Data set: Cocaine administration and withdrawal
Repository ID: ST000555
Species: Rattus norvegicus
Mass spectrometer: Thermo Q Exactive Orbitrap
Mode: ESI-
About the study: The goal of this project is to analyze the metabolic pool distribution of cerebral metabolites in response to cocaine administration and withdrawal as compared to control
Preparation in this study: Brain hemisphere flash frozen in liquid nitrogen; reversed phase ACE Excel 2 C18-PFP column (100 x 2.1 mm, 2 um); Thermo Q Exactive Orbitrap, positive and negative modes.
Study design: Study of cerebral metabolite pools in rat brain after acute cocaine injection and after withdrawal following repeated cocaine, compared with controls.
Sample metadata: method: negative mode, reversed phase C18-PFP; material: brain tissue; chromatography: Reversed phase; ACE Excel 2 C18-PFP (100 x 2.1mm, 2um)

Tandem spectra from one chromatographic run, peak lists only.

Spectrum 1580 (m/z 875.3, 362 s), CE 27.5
741.7	100
742.8	48
743.7	26
714.5	7
728.7	2

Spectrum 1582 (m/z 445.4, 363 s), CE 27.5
313.3	100
415.3	30
314.3	22
427.4	13
191.0	11
416.4	10
295.3	4
428.4	4
331.3	4

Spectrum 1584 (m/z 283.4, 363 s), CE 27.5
174.1	100
265.2	98
283.2	43
199.1	34
135.0	31
187.2	28
109.0	20
189.1	15
83.1	13
159.1	13
239.2	12
264.3	12
175.1	10
161.0	10

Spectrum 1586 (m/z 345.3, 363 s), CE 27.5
313.2	100
314.3	20
331.2	5

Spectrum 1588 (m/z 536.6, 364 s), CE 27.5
336.3	100
506.5	99
311.3	62
310.3	43
504.6	35
507.6	32
352.3	23
505.6	21
337.4	21
207.1	19
488.5	14
293.3	14
403.3	9
518.5	8

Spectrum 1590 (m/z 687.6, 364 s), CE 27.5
365.2	100
626.7	50
393.4	36
281.4	33
656.8	33
644.6	31
339.4	24
253.3	24
687.5	23
627.7	22
669.5	18
655.6	18
645.6	18
567.7	17

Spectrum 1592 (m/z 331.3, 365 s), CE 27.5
313.3	100
314.2	25
331.3	5

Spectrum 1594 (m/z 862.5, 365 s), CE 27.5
714.6	100
741.7	77
800.6	61
715.7	25
740.8	22
785.6	19
799.7	14
739.7	12
742.7	11
812.6	7
784.7	7
553.3	7
801.7	6
811.5	6

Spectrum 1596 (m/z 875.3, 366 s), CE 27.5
741.7	100
742.7	61
743.7	24
728.7	14
714.5	7
813.7	2
713.7	2
712.5	2
754.6	2

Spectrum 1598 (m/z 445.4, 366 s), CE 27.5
313.3	100
415.4	37
314.4	21
427.4	13
416.5	12
191.0	10
295.3	4
428.5	4
331.3	4

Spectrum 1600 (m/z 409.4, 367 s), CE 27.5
335.3	100
336.2	26
391.3	17
392.3	6
352.4	5
394.3	3
365.2	3
349.3	3

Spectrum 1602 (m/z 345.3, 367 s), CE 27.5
313.3	100
314.3	21
331.3	5

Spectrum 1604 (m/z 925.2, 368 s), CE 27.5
837.2	100
663.2	28
838.1	13
487.2	7
664.4	7
903.6	7
494.2	5
863.5	3
904.6	3
838.7	3
790.5	2

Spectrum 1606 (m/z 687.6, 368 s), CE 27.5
365.2	100
626.5	94
644.5	62
627.5	46
339.3	42
393.3	34
281.3	29
669.5	21
366.2	19
670.5	17
656.6	17
581.5	16
645.6	15
567.7	14

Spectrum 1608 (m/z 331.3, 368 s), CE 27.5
313.2	100
314.3	23
331.2	5

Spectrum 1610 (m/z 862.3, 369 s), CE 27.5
714.5	100
741.6	48
800.6	44
740.6	21
799.8	19
715.7	13
742.5	13
785.5	12
739.6	12
798.5	8
801.7	7
770.6	7
811.7	5
419.4	4

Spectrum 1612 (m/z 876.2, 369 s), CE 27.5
728.6	100
742.6	68
743.7	38
741.8	21
754.6	12
744.8	12
714.4	11
813.7	7
741.0	3
825.8	2

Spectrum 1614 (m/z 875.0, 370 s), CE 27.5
741.7	100
742.7	52
743.7	19
813.8	2

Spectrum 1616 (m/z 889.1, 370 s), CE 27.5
740.6	100
767.6	96
741.5	58
826.7	53
766.7	30
768.6	23
811.6	17
828.6	16
825.5	16
827.6	8
843.6	7
810.5	6
829.8	4
813.7	4

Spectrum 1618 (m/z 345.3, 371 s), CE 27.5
313.2	100
314.3	22
331.2	6

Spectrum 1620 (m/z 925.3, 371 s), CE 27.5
837.1	100
663.2	36
838.0	24
487.2	8
664.3	8
903.4	5
904.1	5
863.8	4
494.4	3
894.8	3
862.8	3
777.7	2

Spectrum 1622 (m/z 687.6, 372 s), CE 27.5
365.4	100
626.6	54
644.4	54
393.3	48
627.6	39
669.6	23
339.3	22
253.2	19
567.6	16
645.6	15
654.6	14
687.4	14
656.7	14
655.4	12

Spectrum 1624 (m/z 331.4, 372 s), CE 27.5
313.3	100
314.3	25
331.3	5

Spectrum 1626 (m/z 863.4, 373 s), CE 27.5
741.5	100
800.7	32
715.7	32
714.7	26
742.5	25
785.4	15
800.1	10
801.6	7
540.3	7
708.3	5
824.1	4
823.4	4
822.2	3
845.6	2

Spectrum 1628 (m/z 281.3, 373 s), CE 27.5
263.2	100
281.4	72
262.3	19
264.1	13
253.2	11
237.0	10
206.1	4
83.0	4
190.4	3
221.9	3

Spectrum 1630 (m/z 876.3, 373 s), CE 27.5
728.6	100
742.8	62
743.7	28
754.6	16
741.8	16
714.5	7
744.6	6
813.7	5

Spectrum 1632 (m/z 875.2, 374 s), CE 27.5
741.7	100
742.7	63
743.8	26
813.6	4

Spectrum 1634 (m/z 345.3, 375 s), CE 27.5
313.3	100
314.3	25
331.3	6

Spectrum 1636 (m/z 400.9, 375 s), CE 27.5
400.9	100
294.9	89
295.9	4

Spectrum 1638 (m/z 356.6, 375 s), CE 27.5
294.9	100
312.8	52
312.1	33
311.0	19
337.3	12
323.3	4
288.9	3
333.9	2
338.6	2
331.3	2
